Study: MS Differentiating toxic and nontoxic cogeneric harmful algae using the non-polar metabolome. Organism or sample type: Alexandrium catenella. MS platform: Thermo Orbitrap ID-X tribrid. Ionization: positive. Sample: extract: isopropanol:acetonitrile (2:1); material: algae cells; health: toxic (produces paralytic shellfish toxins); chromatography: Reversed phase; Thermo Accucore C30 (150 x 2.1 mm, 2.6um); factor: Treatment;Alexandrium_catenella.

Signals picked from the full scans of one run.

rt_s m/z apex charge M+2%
338 836.640 4.9e5 1 -
339 829.617 4.4e5 1 -
339 526.567 1.6e6 1 -
339 930.679 9.6e5 1 19
339 808.609 8.1e5 1 -
339 872.790 5.5e5 - -
339 852.692 5.1e5 1 -
339 824.661 4.7e5 1 25
340 1069.982 9.3e5 1 21
340 657.468 7.4e5 1 -
341 569.617 3.1e6 - -
341 549.488 2.2e6 1 6
341 1151.016 1.3e6 1 31
341 962.011 1.0e6 1 32
341 1048.000 1.0e6 1 31
341 1018.713 8.5e5 - -
341 503.491 7.2e5 1 -
341 612.556 7.0e5 - -
341 902.687 5.5e5 1 -
341 834.625 5.5e5 1 -
341 1071.826 5.4e5 1 -
341 605.454 4.8e5 1 -
341 339.289 4.2e5 1 -
341 879.600 4.1e5 1 -
341 1042.792 1.8e6 1 22
341 871.786 9.2e5 - -
341 994.713 5.9e5 1 25
341 1070.823 4.8e5 - -
341 948.671 4.1e5 1 -
342 1134.854 1.1e6 1 34
342 1114.849 5.2e5 1 36
342 1064.707 2.6e6 1 22
342 710.572 2.5e6 1 13
342 554.598 4.9e5 1 -
342 715.527 4.5e5 1 -
343 507.525 2.6e6 1 8
343 594.630 1.3e6 1 -
343 608.645 9.4e5 1 -
343 1019.717 6.6e5 - -
343 1162.886 5.0e5 1 35
343 1016.755 4.9e5 1 -
343 1139.810 4.7e5 1 44
343 720.578 4.3e5 - -
343 988.724 7.5e5 1 22
343 1058.802 6.9e5 1 31
343 921.538 5.1e5 1 -
343 665.533 4.7e5 1 -
343 660.577 4.4e5 - -
343 892.666 4.3e5 1 -
344 849.517 2.6e6 1 20
344 660.556 1.3e6 1 10
344 1420.049 1.1e6 1 55
344 937.625 6.9e5 - -
344 936.622 6.8e5 - -
344 1072.817 4.7e5 1 28
344 788.625 1.7e6 1 18
344 848.640 5.8e5 1 -
345 950.637 4.1e5 1 -
346 766.577 2.7e6 1 16
346 912.693 4.3e5 - -
346 961.530 4.0e6 1 24
346 924.729 3.6e6 1 21
346 1878.088 3.0e6 1 -
346 1966.196 8.0e5 1 73
346 1900.071 6.4e5 1 88
346 982.771 5.3e5 1 21
346 1054.684 4.2e5 1 35
347 800.604 8.2e5 1 -
347 920.698 6.8e5 1 16
347 814.641 1.9e6 1 13
347 900.671 4.9e5 - -
347 1029.518 4.9e5 1 17
348 1038.739 4.2e6 1 31
348 686.572 1.3e6 1 16
348 708.578 6.6e5 1 -
348 794.609 5.1e5 1 -
348 736.609 5.0e5 1 -
348 778.656 4.4e5 1 -
348 1108.817 4.2e6 1 35
348 1122.833 2.9e6 1 31
348 1066.770 2.6e6 1 30
348 1043.695 8.6e5 1 27
351 983.574 4.3e5 1 18
351 758.222 3.7e6 1 36
351 826.598 7.7e5 1 17
352 984.606 1.1e6 1 21
353 610.541 1.7e6 1 9
353 615.496 8.0e5 1 7
353 762.624 7.7e5 1 -
353 804.671 6.9e5 1 15
353 1084.839 5.7e5 1 25
353 974.539 5.7e5 1 10
353 507.525 5.0e5 1 -
353 818.687 4.7e5 1 -
353 594.630 4.5e5 1 11
354 734.593 9.6e5 1 13
354 739.549 5.2e5 1 13
356 636.556 6.4e5 1 12
357 437.345 4.6e5 1 -
358 1056.807 5.0e5 1 36
359 972.786 8.5e5 1 25
359 413.266 8.0e5 1 -
359 865.512 4.3e5 1 15
359 958.771 1.1e6 1 19
359 916.724 5.9e5 1 18
359 888.693 5.8e5 1 14
360 920.697 5.5e5 - -
362 917.579 8.5e5 1 19
362 1070.823 4.8e5 1 31
363 1084.838 2.2e6 1 30
363 951.584 4.7e5 1 21
364 943.663 1.7e6 1 22
365 1022.802 4.8e6 1 26
365 938.708 4.1e6 1 20
365 966.739 3.8e6 1 23
365 965.719 5.4e5 1 -
365 982.771 4.7e5 1 -
368 897.622 6.6e5 1 -
368 921.701 5.4e5 - -
369 568.566 7.3e5 1 -
369 892.666 1.3e6 1 -
369 712.572 4.5e5 1 -
370 923.637 1.3e6 1 -
370 918.682 3.4e6 1 14
370 946.713 2.4e6 1 17
370 852.614 7.1e5 1 -
371 989.561 1.4e6 1 21
371 610.625 1.3e6 1 12
371 1268.949 6.3e5 1 46
371 766.577 5.1e5 1 20
371 1409.869 4.6e5 1 46
371 880.645 4.2e5 1 18
372 565.567 4.4e6 1 8
372 1404.913 3.2e6 1 42
372 666.687 2.6e6 1 9
372 652.672 2.6e6 1 13
372 970.581 2.3e6 1 10
372 907.522 1.4e6 1 17
372 988.760 5.4e5 1 -
372 1432.832 5.4e5 1 43
372 966.572 3.1e6 - -
372 876.672 8.1e5 - -
372 1934.150 5.4e5 1 -
373 952.724 1.1e6 1 18
373 636.556 6.5e5 1 -
373 894.682 5.7e5 1 -
373 1415.805 5.1e5 1 34
373 980.755 9.4e5 1 22
373 930.718 8.6e5 1 -
373 1036.818 4.1e5 1 37
374 1046.745 7.9e5 1 28
374 957.679 6.6e5 1 23
374 1006.771 9.6e5 1 -
374 907.643 5.6e5 - -
375 920.698 1.4e6 - -
375 978.739 9.6e5 1 -
375 983.695 6.4e5 1 21
375 1048.818 6.2e5 1 23
375 837.517 1.4e6 1 18
376 1066.722 3.1e6 1 24
376 794.079 1.3e6 1 -
376 793.578 7.8e5 1 -
377 815.591 5.3e5 2 -
377 1070.823 8.9e5 1 28
377 554.551 8.1e5 1 -
377 906.680 5.2e5 1 18
377 748.609 4.2e5 1 -
378 876.672 5.8e5 - -
378 925.488 7.6e5 1 40
379 874.656 5.4e5 1 -
379 972.729 4.8e5 1 -
379 943.499 2.1e6 1 32
379 959.494 1.6e6 1 40
379 948.729 7.3e5 1 24
379 1110.854 5.9e5 1 24
380 908.755 3.5e6 1 19
380 922.771 2.1e6 1 19
380 838.677 2.0e6 1 18
380 1010.800 5.8e5 1 37
380 970.749 5.7e5 1 -
380 984.786 5.1e5 1 -
380 905.627 4.4e5 1 -
380 691.527 4.1e5 1 -
380 866.708 1.9e6 1 18
380 686.572 1.9e6 1 12
380 900.672 1.1e6 1 -
380 928.703 8.6e5 1 -
380 900.729 8.2e5 1 15
380 843.632 8.1e5 1 16
380 844.703 7.9e5 1 15
380 914.708 4.5e5 - -
380 779.580 4.2e5 1 -
381 1571.053 1.0e6 1 49
381 774.625 7.5e5 1 -
381 802.656 7.3e5 1 17
381 1142.754 4.8e5 1 28
382 1008.786 2.4e6 1 -
382 1022.802 1.7e6 1 26
382 966.739 1.6e6 1 -
382 943.664 6.0e5 1 -
382 1096.839 5.5e5 1 26
382 941.727 4.8e5 - -
382 938.708 1.9e6 1 -
382 480.514 6.8e5 1 -
383 969.679 7.4e5 1 -
383 964.724 2.3e6 1 9
383 1048.818 1.9e6 1 30
383 992.755 1.6e6 1 18
384 1034.802 3.3e6 1 24
384 696.577 7.5e5 1 13
384 976.760 5.5e5 1 36
384 883.585 2.0e6 1 21
384 966.572 1.9e6 - -
384 948.708 1.3e6 1 21
384 962.724 9.2e5 1 -
384 892.666 8.6e5 - -
384 842.687 5.5e5 1 -
384 724.609 5.4e5 - -
384 866.630 4.7e5 1 -
385 1054.684 3.2e6 1 23
385 1068.700 2.2e6 1 25
385 970.580 9.1e5 1 -
385 911.745 7.9e5 1 17
385 989.561 7.4e5 1 31
385 868.703 4.7e5 - -
385 907.522 4.4e5 1 -
385 1070.823 2.0e6 1 26
385 880.722 7.5e5 1 -
385 1092.738 7.0e5 1 -
386 962.802 5.0e5 1 -
386 906.739 1.3e6 1 -
386 948.786 1.2e6 1 24
386 852.693 9.7e5 1 18
386 857.648 8.3e5 1 15
386 854.630 6.3e5 1 26
387 832.241 2.1e6 1 47
387 883.664 1.4e6 1 17
387 1160.003 1.1e6 1 30
387 904.702 8.4e5 - -
387 1162.886 8.2e5 1 33
387 859.252 5.4e5 1 39
387 738.625 5.0e5 1 -
387 942.739 4.6e5 - -
388 878.708 1.7e6 1 -
388 1094.754 5.2e5 1 29
388 925.653 4.8e5 1 -
388 972.765 4.5e5 1 -
388 591.496 1.9e6 1 -
388 586.541 1.4e6 1 -
388 960.786 6.3e5 1 -
389 1186.018 2.9e6 1 31
389 1066.755 1.0e6 1 25
389 890.708 9.7e5 1 -
389 888.671 8.3e5 1 18
389 1181.063 8.1e5 1 39
389 640.588 6.1e5 1 -
389 722.593 4.2e5 1 -
389 551.503 4.2e5 1 -
389 577.519 2.7e6 1 9
389 1207.079 1.8e6 1 33
389 1072.760 8.2e5 1 -
389 313.274 7.2e5 1 -
389 595.530 6.1e5 1 -
389 554.598 5.9e5 1 -
389 899.818 5.7e5 1 -
389 1104.063 5.6e5 1 -
389 914.687 4.5e5 1 -
389 1022.744 4.2e5 - -
390 596.645 4.3e6 1 8
390 922.713 2.7e6 1 -
390 940.723 1.8e6 1 -
390 876.672 1.0e6 1 -
390 1248.901 9.8e5 1 43
390 748.609 8.1e5 1 -
390 685.499 7.6e5 1 -
390 872.698 6.6e5 1 -
390 952.672 5.2e5 - -
390 896.698 4.6e5 1 -
390 1024.818 4.4e5 - -
390 738.604 4.2e6 1 14
390 610.661 2.6e6 1 10
390 902.687 1.7e6 1 -
390 1010.802 8.3e5 1 23
390 743.559 7.4e5 1 -
391 1238.050 2.1e6 1 42
391 339.289 7.6e5 - -
391 903.563 6.3e5 1 -
391 928.672 4.5e5 1 -
391 816.614 4.5e5 1 -
391 643.527 2.5e6 1 11
391 535.556 1.2e6 1 -
391 603.535 9.9e5 1 -
391 622.661 8.2e5 1 -
391 1264.066 5.8e5 1 29
391 769.574 5.2e5 1 -
391 774.625 4.6e5 1 -
392 864.693 2.1e6 1 16
392 951.668 8.2e5 - -
392 838.677 7.1e5 1 -
392 636.677 6.6e5 1 -
392 908.755 6.3e5 1 -
392 1773.404 4.2e5 1 61
393 764.619 3.9e6 1 9
393 934.770 2.1e6 1 18
393 895.622 1.7e6 1 24
393 948.786 1.7e6 1 -
393 918.698 1.3e6 1 -
393 736.609 1.3e6 1 -
393 974.744 1.0e6 1 -
393 1032.823 9.7e5 1 25
393 1304.882 9.7e5 1 37
393 936.729 9.5e5 1 30
393 1006.807 8.9e5 1 28
393 950.744 8.4e5 - -
393 927.669 7.4e5 - -
393 892.724 7.2e5 1 18
393 1046.838 6.8e5 1 -
393 806.687 6.7e5 1 -
393 922.771 5.3e5 - -
393 1118.754 5.1e5 1 -
393 688.609 5.0e5 - -
393 1020.823 4.4e5 1 -
393 962.744 1.2e6 1 20
393 948.719 5.7e5 - -
393 991.779 5.3e5 - -
393 990.776 4.4e5 - -
394 832.703 1.3e6 1 -
394 767.580 8.1e5 1 -
394 879.600 7.4e5 1 -
394 751.562 4.1e5 - -
394 908.677 3.8e6 1 -
394 768.671 1.2e6 1 11
394 790.656 1.0e6 1 20
394 840.671 8.8e5 1 -
394 742.656 6.9e5 1 -
394 826.713 6.7e5 1 -
394 1121.726 5.8e5 1 -
394 858.718 5.1e5 - -
395 762.625 2.9e6 1 13
395 885.601 1.8e6 1 19
395 950.723 1.5e6 1 26
395 964.739 9.6e5 1 -
395 866.687 6.6e5 1 -
395 907.657 4.5e5 - -
395 932.695 3.3e6 1 16
395 892.645 1.2e6 1 16
395 1096.839 8.6e5 1 -
395 1377.042 8.0e5 1 51
395 1112.870 5.6e5 1 -
395 978.776 5.5e5 1 -
395 868.645 4.7e5 - -
395 816.671 4.5e5 1 -
395 1000.683 4.3e5 1 -
396 788.640 1.5e6 1 8
396 874.692 1.1e6 1 -
396 1016.740 7.1e5 1 -
396 846.718 6.7e5 1 -
396 1043.810 4.2e5 - -
396 832.645 1.5e6 1 22
396 916.724 1.4e6 1 -
396 986.802 1.1e6 1 -
396 809.569 1.1e6 1 28
396 1000.818 8.5e5 1 -
396 1090.755 7.5e5 1 -
396 1142.787 7.3e5 1 -
396 825.582 4.4e5 1 -
397 977.684 1.5e6 1 27
397 814.656 1.3e6 1 -
397 810.682 7.0e5 1 -
397 884.734 6.4e5 1 -
397 1118.802 5.7e5 1 -
397 749.570 4.9e5 - -
397 819.611 4.6e5 1 -
398 886.713 2.0e6 1 28
398 1204.932 6.3e5 1 34
398 493.408 5.0e5 - -
398 807.593 3.5e6 2 -
398 928.760 1.2e6 1 -
398 750.559 8.2e5 - -
398 764.574 8.2e5 - -
398 748.567 5.6e5 - -
399 971.695 2.0e6 1 -
399 918.682 7.1e5 1 -
399 1090.865 4.5e5 1 -
399 798.640 4.8e6 1 16
399 1242.860 1.5e6 1 40
399 997.710 1.3e6 1 -
399 1369.821 9.1e5 1 41
399 822.682 7.5e5 1 -
399 862.656 6.3e5 1 -
399 869.132 4.8e5 - -
400 800.604 4.6e6 1 14
400 946.713 4.0e6 1 -
400 1020.786 3.0e6 1 18
400 1148.870 3.0e6 1 32
400 772.573 3.0e6 1 -
400 904.703 1.4e6 1 -
400 862.713 1.3e6 1 20
400 872.604 1.1e6 - -
400 814.620 1.0e6 - -
